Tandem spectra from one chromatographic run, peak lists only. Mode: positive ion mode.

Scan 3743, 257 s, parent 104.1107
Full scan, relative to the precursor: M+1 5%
44.0505:33.9
45.0363:30.3
58.0673:73.9
59.0750:6.0
60.0828:100.0
104.1109:8.8

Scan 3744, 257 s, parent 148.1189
44.0496:10.9
45.0335:12.7
58.0673:87.5
59.0740:6.3
60.0828:100.0
104.1095:21.9

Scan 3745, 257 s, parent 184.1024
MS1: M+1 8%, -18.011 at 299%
67.0542:5.8
79.0536:5.8
80.0388:5.8
81.0718:5.8
83.0002:100.0
101.0111:19.9
101.9512:11.6
111.0070:52.1
124.0780:14.5
124.9986:8.7

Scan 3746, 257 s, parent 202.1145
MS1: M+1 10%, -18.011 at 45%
43.0194:9.5
70.0314:14.3
73.0325:14.3
91.0558:14.3
98.9762:14.3
100.9815:14.3
102.9683:14.3
118.0677:92.8
119.0762:72.9
156.0409:100.0

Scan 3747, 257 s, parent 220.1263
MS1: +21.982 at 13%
43.0185:31.6
57.0713:18.0
67.0542:19.1
70.0314:31.1
72.0462:72.9
85.0653:23.0
90.0568:100.0
95.0521:21.3
98.0264:72.6
124.0796:53.0

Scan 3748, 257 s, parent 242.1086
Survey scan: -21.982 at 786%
57.0703:14.3
59.0480:14.3
72.0450:38.8
85.0666:17.8
90.0568:42.7
98.0278:30.1
98.9748:100.0
99.9784:31.1
124.0765:26.0
142.0930:17.8

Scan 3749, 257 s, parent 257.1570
54.9854:7.5
56.9641:4.5
71.9544:4.5
96.0825:6.0
98.9776:100.0
140.0716:38.4
154.9386:4.5
172.0692:4.5
214.9625:6.0
216.0560:6.0

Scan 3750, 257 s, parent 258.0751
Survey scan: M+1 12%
55.9820:8.9
83.9761:15.3
98.9776:81.2
99.9799:8.9
128.0050:100.0
137.9886:11.1
156.0005:23.6
183.9975:8.9
200.0667:8.9
210.0478:15.6

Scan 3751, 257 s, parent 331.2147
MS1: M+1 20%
98.9776:53.7
104.1095:7.3
118.0891:7.3
128.0098:7.3
140.0383:7.3
153.0308:7.3
170.0547:22.0
188.0688:7.3
230.0733:26.0
331.2162:100.0

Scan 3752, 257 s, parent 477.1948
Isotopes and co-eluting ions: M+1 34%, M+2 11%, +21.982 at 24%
200.0607:5.7
258.0754:100.0
329.1121:5.7
331.2086:8.6
346.0470:5.7
347.1197:8.6
429.1710:8.6
441.1672:8.6
459.1825:25.7
477.1929:60.3

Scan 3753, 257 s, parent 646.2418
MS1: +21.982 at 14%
86.0989:4.3
112.0742:4.3
162.1420:4.3
190.1657:4.3
214.0137:4.3
258.0754:17.4
477.1868:13.0
497.1341:8.7
515.1395:100.0
646.2487:8.7

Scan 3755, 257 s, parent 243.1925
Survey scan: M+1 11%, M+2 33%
104.1096:100.0

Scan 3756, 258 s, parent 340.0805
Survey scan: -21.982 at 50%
98.9764:42.7
104.1096:100.0
177.9875:20.6
222.0509:38.7
232.0327:26.6
240.9953:45.9
250.0455:37.5
256.9753:54.1
257.9788:62.0
280.0567:69.0

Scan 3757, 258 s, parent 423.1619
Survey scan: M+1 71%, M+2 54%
128.0037:4.4
137.0840:4.4
140.0801:4.4
177.0419:4.4
200.0631:8.8
210.0523:6.6
243.0570:4.4
258.0736:100.0
337.1205:6.6
363.0378:6.6

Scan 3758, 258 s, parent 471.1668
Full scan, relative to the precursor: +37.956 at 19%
45.9426:10.3
191.8500:10.3
257.8930:10.3
258.0782:10.3
328.0478:20.5
329.0591:20.5
340.0738:20.5
363.1235:15.4
393.1433:15.4
411.1454:100.0

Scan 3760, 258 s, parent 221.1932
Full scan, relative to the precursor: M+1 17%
60.0818:4.3
104.1096:100.0

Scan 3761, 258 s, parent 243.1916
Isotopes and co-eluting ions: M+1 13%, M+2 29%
60.0829:4.4
104.1111:100.0

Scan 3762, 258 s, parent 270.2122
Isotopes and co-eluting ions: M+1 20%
104.1096:100.0

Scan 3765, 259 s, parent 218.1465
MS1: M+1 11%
85.0319:100.0

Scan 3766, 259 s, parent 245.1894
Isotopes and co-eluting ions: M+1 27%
85.0306:100.0
102.9715:4.0
104.1112:52.5

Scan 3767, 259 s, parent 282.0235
98.9766:100.0
104.1098:35.1
105.1160:6.4
112.0076:12.8
138.0303:12.8
156.0081:6.4
198.9815:6.4
241.0000:20.5
259.0186:6.4

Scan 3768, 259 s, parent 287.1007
41.9843:10.8
60.0830:10.8
67.9840:10.8
86.1005:21.6
98.9766:32.4
104.1084:100.0
112.0091:32.4
154.9444:21.6
156.0045:32.4
214.9694:21.6

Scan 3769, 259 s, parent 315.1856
60.0808:4.7
104.1098:100.0
256.9756:5.3

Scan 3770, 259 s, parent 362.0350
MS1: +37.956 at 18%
98.9780:40.0
104.1112:40.0
171.0592:60.0
172.9503:80.0
214.9612:100.0
231.0835:60.0
260.9742:60.0
269.9683:60.0
270.9760:80.0
302.1563:80.0

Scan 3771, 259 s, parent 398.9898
62.0310:9.1
98.9766:9.1
209.9854:18.3
253.9724:18.3
254.9521:18.3
256.9734:86.8
268.0252:27.4
281.0669:18.3
286.0389:100.0
358.1227:18.3

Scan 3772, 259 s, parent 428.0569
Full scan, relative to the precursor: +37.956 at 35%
162.0441:33.3
180.1391:33.3
202.9941:33.3
256.9712:66.7
286.0437:66.7
296.9559:100.0
328.1221:100.0
346.0272:66.7
399.1382:100.0
411.0775:66.7

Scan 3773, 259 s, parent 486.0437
68.9328:16.7
73.0784:16.7
129.9014:16.7
149.0605:16.7
214.9550:33.3
256.9779:33.3
312.9360:33.3
328.0610:100.0
424.1967:33.3
486.0430:66.7

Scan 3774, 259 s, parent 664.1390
136.0676:60.0
221.9193:40.0
328.0508:40.0
347.7495:40.0
348.0877:40.0
428.0493:100.0
524.0789:100.0
542.0772:40.0
560.1265:60.0
582.1955:40.0

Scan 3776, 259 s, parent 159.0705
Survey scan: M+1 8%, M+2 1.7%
54.9887:38.1
71.9582:12.8
98.9794:100.0
115.0593:6.4
117.0654:6.4
130.0680:9.6
132.0889:6.4
142.0684:9.6

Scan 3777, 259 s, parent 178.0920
54.9866:11.6
81.0657:5.8
88.0400:5.8
98.9822:17.4
104.0539:5.8
132.0857:28.9
134.0977:11.6
150.0573:11.6
160.0786:17.4
178.0909:100.0

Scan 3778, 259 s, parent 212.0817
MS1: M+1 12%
82.0659:4.0
126.0414:7.1
166.0726:14.0
167.0811:37.6
168.0872:4.1
170.0314:5.4
171.0408:2.0
197.0572:6.6
212.0820:100.0

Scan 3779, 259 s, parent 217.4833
60.0830:4.6
85.0306:100.0

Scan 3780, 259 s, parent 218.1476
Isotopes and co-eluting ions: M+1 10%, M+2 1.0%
85.0306:100.0

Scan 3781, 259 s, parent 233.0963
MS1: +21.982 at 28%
85.0306:100.0

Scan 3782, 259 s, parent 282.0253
56.9717:4.4
71.9546:4.4
83.9777:4.4
91.0548:4.4
98.9780:100.0
104.1098:4.4
112.0091:38.6
138.0287:31.0
155.9993:17.6
241.0000:22.0

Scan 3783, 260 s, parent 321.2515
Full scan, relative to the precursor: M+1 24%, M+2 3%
104.1098:100.0

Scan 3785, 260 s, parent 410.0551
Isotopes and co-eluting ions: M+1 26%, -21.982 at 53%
204.0407:5.4
214.9653:14.3
230.0804:4.0
238.0029:9.0
252.0633:16.5
256.9712:6.2
328.0508:100.0
346.0638:6.5
410.0609:4.0

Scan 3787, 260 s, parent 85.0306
41.0380:50.0
42.0352:100.0
43.0186:50.0
44.9289:42.8
50.0175:42.8
52.9588:42.8
54.0185:42.8
56.9611:42.8
58.9294:50.0
85.0318:100.0

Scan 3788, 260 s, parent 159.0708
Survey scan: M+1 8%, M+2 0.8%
54.9865:29.9
56.9642:6.4
71.9545:21.3
85.0292:6.4
98.9764:100.0
115.0577:9.6
117.0622:6.4
130.0694:9.6
132.0855:12.8
142.0682:6.4

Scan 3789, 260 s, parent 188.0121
56.9664:24.6
81.9958:12.3
91.0560:12.3
98.9820:12.3
102.9300:18.4
115.0562:18.4
117.0759:18.4
118.0695:100.0
143.0800:18.4
144.0837:30.7

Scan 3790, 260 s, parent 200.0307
54.9886:4.3
98.9778:100.0
118.0679:9.6
119.0764:12.2
154.0445:11.3

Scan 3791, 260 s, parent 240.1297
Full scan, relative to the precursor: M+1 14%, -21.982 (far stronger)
54.9876:6.1
56.9653:6.1
71.9521:6.1
98.9778:100.0
118.0664:12.3
119.0749:12.3
137.0857:6.1
154.0463:12.3

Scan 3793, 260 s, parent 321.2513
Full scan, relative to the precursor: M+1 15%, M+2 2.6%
104.1096:100.0

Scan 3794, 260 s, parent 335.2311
60.0829:6.2
85.0292:31.6
104.1096:100.0
144.1073:4.7
147.0220:6.2
159.0682:12.9
176.0410:7.8
186.0336:7.8
204.0404:25.2
218.1416:28.8

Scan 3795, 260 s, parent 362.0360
65.9872:30.2
85.0292:30.2
98.9764:30.2
169.0266:30.2
170.0550:30.2
171.0534:30.2
214.9608:100.0
260.9647:60.4
269.9702:45.3
270.9848:45.3

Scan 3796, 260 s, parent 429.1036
204.0444:7.7
214.9629:7.7
218.1416:36.2
281.0688:11.6
286.0432:11.6
313.0524:7.7
325.0460:11.6
328.0503:100.0
346.0476:11.6
369.1201:11.6

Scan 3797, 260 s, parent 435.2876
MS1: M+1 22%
85.0305:9.0
159.0718:6.3
218.1457:100.0

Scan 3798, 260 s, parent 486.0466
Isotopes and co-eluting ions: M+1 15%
85.0318:5.8
159.0665:7.2
218.1478:100.0
328.0452:12.7

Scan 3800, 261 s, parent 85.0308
41.9105:28.6
42.0361:100.0
42.9255:28.6
44.9968:28.6
46.0493:28.6
46.9771:28.6
49.9043:28.6
51.0515:33.3
66.0408:33.3
85.0318:33.3

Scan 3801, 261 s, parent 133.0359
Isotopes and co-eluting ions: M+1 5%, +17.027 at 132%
41.0389:62.8
42.0434:38.6
44.0497:77.1
44.9798:100.0
58.9974:25.3
61.0124:90.7
70.0739:47.0
72.0022:43.0
86.0991:21.4
87.1022:99.8

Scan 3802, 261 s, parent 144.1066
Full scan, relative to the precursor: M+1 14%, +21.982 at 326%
43.0167:33.3
43.9593:33.3
56.0483:66.7
58.9790:100.0
60.9641:33.3
69.0716:66.7
75.9448:100.0
84.0845:100.0
87.0995:66.7
102.9699:100.0

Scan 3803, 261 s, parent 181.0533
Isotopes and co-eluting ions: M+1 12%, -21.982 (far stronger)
54.9855:6.3
98.9778:100.0

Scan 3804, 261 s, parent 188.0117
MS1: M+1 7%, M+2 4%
54.9886:9.3
56.9674:14.7
71.9545:10.9
81.9983:12.1
98.9778:100.0
103.9290:5.6
118.0710:27.3
146.0642:5.6

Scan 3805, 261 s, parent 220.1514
57.0353:8.9
60.0829:10.9
85.0305:100.0
86.0339:61.5
87.0353:78.8

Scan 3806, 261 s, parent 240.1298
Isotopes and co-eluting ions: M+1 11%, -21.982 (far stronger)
58.0663:25.3
61.0860:12.6
67.9839:12.6
72.0487:25.3
85.0292:100.0
86.0339:50.6
87.0327:50.6
98.9778:72.6
99.9800:25.3
168.0942:25.3

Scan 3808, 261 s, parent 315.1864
60.0851:4.1
82.0009:4.1
98.9764:5.1
104.1096:100.0
256.9662:4.1

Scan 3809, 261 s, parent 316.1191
98.9778:100.0
104.1096:24.2
105.1115:5.6
112.9897:5.6
183.0040:34.9
187.0336:4.5

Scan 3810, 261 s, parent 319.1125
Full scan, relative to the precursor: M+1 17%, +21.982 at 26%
56.9653:20.2
81.9983:19.7
86.0991:7.2
98.9764:12.0
102.9542:29.5
118.9492:9.6
142.0062:22.5
153.0328:7.2
188.0094:100.0
206.0205:15.7

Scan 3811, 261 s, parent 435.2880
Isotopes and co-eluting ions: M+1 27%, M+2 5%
85.0292:13.4
159.0682:7.9
218.1457:100.0

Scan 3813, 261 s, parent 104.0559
44.0515:33.0
45.0364:31.4
58.0673:65.0
59.0751:5.6
60.0840:100.0

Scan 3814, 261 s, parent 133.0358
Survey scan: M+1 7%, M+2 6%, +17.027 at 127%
41.0389:21.6
44.0515:52.1
44.9798:67.8
46.9963:19.9
58.0663:47.3
58.9963:37.4
60.0829:54.6
61.0113:100.0
72.0046:51.9
87.0287:41.6

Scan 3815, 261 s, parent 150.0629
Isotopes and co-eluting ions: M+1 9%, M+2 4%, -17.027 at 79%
56.0515:65.8
61.0124:100.0
74.0244:4.8
87.0287:5.0

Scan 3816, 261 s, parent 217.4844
60.0818:4.5
85.0318:100.0

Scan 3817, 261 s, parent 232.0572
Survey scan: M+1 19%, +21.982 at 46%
57.0353:6.0
61.0124:9.7
82.9991:6.4
85.0305:100.0
104.0551:8.0
111.0057:6.0
112.0282:6.0
113.0092:4.8
126.0428:7.2
139.0259:11.3

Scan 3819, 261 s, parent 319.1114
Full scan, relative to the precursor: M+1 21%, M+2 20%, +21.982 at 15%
56.9642:18.1
81.9996:21.8
102.9571:47.0
103.9276:8.8
109.9923:11.0
112.0089:11.0
118.9538:11.0
142.0028:27.1
170.0586:8.8
188.0093:100.0

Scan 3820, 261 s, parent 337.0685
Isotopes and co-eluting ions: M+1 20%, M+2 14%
56.9664:15.0
81.9996:8.8
102.9556:18.3
103.9262:4.1
142.0028:11.7
144.0196:4.5
188.0113:100.0
206.0225:10.6

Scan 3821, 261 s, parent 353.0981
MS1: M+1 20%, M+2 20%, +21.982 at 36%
56.9642:14.3
102.9571:14.3
142.0062:20.4
147.0169:14.3
176.0447:14.3
186.0278:14.3
188.0113:84.2
198.9812:40.6
204.0383:100.0
222.0487:14.3

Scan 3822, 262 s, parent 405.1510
79.9697:9.4
162.0331:28.2
188.0132:100.0
204.0444:28.2
214.8537:18.8
265.0443:18.8
272.0547:18.8
339.0948:18.8
345.0574:18.8
346.0685:28.2

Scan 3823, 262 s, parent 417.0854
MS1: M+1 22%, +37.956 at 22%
49.0049:4.1
188.0132:8.1
256.9685:8.1
268.0340:8.1
272.0338:8.1
286.0385:16.2
304.0005:16.2
355.1284:8.1
376.0210:8.1
417.0824:100.0

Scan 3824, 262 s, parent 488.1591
47.9141:25.0
323.0928:75.0
339.0766:50.0
343.0034:50.0
346.0110:100.0
348.0557:75.0
375.0705:50.0
377.8792:50.0
417.0881:50.0
462.0396:50.0

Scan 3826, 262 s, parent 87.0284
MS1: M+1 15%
40.0261:28.6
41.0416:28.6
42.9080:28.6
43.0324:33.3
44.0534:33.3
44.9638:33.3
46.9963:66.7
56.0557:33.3
70.9981:100.0
72.0094:33.3

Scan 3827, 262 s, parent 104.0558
44.0506:36.0
45.0354:29.9
58.0663:73.7
59.0751:6.9
60.0829:100.0

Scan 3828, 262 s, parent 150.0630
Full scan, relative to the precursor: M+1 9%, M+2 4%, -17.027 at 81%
56.0515:67.7
61.0124:100.0
74.0244:4.5
87.0287:4.0

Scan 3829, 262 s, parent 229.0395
56.0504:74.8
56.9642:18.9
61.0124:100.0
74.0244:5.7
81.9983:35.9
86.9592:5.5
93.9988:8.8
103.9276:15.7
142.0028:9.8

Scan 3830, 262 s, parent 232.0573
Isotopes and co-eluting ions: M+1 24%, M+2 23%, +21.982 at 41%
56.0494:22.1
61.0135:28.0
82.9991:37.5
85.0305:100.0
104.0580:12.8
111.0072:20.2
112.0297:21.9
126.0428:32.7
138.0499:16.0
156.0236:16.0

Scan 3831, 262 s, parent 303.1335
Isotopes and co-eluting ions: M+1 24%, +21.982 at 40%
82.9991:50.0
85.0331:50.0
86.0951:50.0
104.0551:100.0
113.0151:50.0
130.0550:50.0
139.0259:50.0
172.0271:100.0
187.0452:50.0
197.0451:50.0

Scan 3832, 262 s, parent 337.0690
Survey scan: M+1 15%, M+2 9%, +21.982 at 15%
56.9653:12.2
81.9996:14.4
102.9556:16.6
109.9937:5.7
142.0028:10.8
144.0213:4.2
188.0113:100.0
206.0225:7.8

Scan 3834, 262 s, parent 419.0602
149.0294:12.5
214.9670:24.9
260.9624:24.9
270.0117:24.9
288.0171:49.9
343.0164:24.9
346.0136:24.9
359.0589:62.3
401.0969:100.0
419.0594:84.9

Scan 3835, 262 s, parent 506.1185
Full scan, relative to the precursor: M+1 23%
45.9492:1.7
66.0043:1.7
83.9570:1.7
86.0990:1.7
150.0777:1.7
285.9719:3.3
357.0538:5.0
375.0787:5.0
488.1576:5.0
506.1212:100.0

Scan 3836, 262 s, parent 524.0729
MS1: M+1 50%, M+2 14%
40.9543:6.7
172.0529:6.7
177.8450:6.7
197.2464:6.7
200.8032:6.7
239.0878:6.7
359.0456:13.5
375.0814:20.2
443.3136:13.5
506.1212:100.0

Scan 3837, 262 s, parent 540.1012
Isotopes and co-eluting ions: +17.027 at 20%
112.1205:3.5
137.1778:3.5
150.0622:3.5
195.1833:3.5
221.0823:3.5
282.0593:3.5
506.1086:10.5
524.0717:28.1
524.5769:7.0
540.1018:100.0

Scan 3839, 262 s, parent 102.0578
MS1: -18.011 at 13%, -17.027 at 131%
42.0352:45.8
43.0204:30.5
44.9817:45.8
46.9973:100.0
56.0515:61.1
57.0682:15.3
58.0652:15.3
58.9866:15.3
74.0099:45.8
76.0342:15.3

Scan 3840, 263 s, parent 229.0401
56.9653:100.0
71.9534:9.9
79.9836:14.1
81.9971:98.6
86.9619:22.6
93.9989:24.3
98.9611:9.9
103.9248:42.3
118.9523:23.7
142.0046:51.6

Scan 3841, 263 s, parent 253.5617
54.9855:19.0
56.9643:76.0
61.0102:38.0
81.9983:57.0
102.9542:57.0
103.9248:57.0
104.0537:100.0
113.9719:38.0
142.0012:76.0
188.0152:38.0

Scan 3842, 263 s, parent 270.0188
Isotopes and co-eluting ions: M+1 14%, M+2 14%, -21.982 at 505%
56.9664:60.5
81.9983:79.0
102.9557:52.4
103.9276:17.4
104.1097:94.6
112.0075:19.7
118.9507:20.1
142.0029:80.2
144.0180:20.7
188.0113:100.0

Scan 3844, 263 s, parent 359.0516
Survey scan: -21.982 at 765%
98.9764:56.2
126.9533:9.2
150.0640:9.2
156.9660:9.2
214.9609:18.4
256.9799:27.6
257.9743:18.4
291.7811:18.4
301.1527:27.6
359.0483:100.0

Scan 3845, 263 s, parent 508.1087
255.9783:9.5
275.9794:9.5
286.1004:9.5
314.9252:9.5
327.6763:9.5
341.0620:9.5
349.9855:9.5
351.7598:9.5
359.0483:100.0
490.1377:28.6

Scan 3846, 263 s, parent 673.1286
160.1762:20.1
160.8172:20.1
176.0727:20.1
194.0227:20.1
296.2004:20.1
296.8877:20.1
312.2151:20.1
508.1184:60.3
522.0373:40.2
524.0815:100.0

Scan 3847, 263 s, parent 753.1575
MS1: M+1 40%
144.9132:14.1
168.8568:14.1
194.0345:14.1
524.0815:21.1
692.9888:14.1
693.1406:14.1
721.1155:14.1
723.1851:21.1
723.6879:14.1
753.1496:100.0

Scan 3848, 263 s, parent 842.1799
194.0208:50.0
210.0584:50.0
239.0749:50.0
246.9904:50.0
272.7715:50.0
440.2358:100.0
745.1257:100.0
753.1843:100.0
782.0550:100.0
811.6088:100.0

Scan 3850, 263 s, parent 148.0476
44.9817:5.4
46.9973:12.4
74.0087:100.0
88.0240:9.0
102.0025:7.2
120.0168:7.2

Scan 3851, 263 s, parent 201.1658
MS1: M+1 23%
54.9855:11.0
56.9643:7.3
74.0087:14.6
83.0490:62.5
98.9792:86.1
100.0798:100.0
119.0688:11.0
120.0861:14.6
142.0900:11.0
155.0509:36.4

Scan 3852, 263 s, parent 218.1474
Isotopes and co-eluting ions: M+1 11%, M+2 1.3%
85.0305:100.0

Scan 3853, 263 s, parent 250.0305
60.0818:6.0
85.0305:100.0

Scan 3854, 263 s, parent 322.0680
56.9685:50.0
60.9027:25.0
81.9983:75.0
98.9764:50.0
104.1111:25.0
105.1087:25.0
147.0135:50.0
188.0133:75.0
190.0150:75.0
204.0364:100.0

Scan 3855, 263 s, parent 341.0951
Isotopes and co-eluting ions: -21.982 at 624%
86.0965:11.7
98.9778:17.5
154.9337:11.7
167.0246:17.5
172.9538:11.7
192.0117:11.7
196.9564:11.7
214.9609:100.0
232.9777:11.7
258.9753:23.4

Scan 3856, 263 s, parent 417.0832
47.0619:20.0
214.9609:40.0
256.9731:40.0
258.9707:40.0
286.0433:100.0
303.9933:80.0
341.0438:40.0
357.0804:40.0
359.0510:40.0
399.1208:40.0

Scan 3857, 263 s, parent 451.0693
76.9992:8.4
261.9851:25.1
301.0210:16.7
303.9860:16.7
313.9782:16.7
320.1165:16.7
360.0130:25.1
376.0157:16.7
417.0854:25.1
451.0645:100.0

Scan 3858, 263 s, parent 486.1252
92.1131:13.5
185.0879:13.5
188.0171:13.5
256.9731:26.9
320.0285:26.9
321.0954:40.4
328.0504:67.3
337.0638:100.0
355.0544:26.9
451.0615:26.9

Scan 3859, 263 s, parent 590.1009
51.9319:33.3
212.7967:33.3
217.1319:33.3
328.0402:33.3
337.0638:33.3
355.0809:33.3
379.2547:33.3
391.3064:33.3
394.2448:33.3
546.1021:100.0

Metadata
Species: Homo sapiens
Acquired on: ABI Sciex 6600 TripleTOF
Preparation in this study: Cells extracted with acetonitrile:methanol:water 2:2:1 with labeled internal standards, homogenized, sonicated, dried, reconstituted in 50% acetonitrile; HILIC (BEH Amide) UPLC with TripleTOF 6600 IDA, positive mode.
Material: breast cancer cells
Strain: MCF-7
Genotype: wild type
This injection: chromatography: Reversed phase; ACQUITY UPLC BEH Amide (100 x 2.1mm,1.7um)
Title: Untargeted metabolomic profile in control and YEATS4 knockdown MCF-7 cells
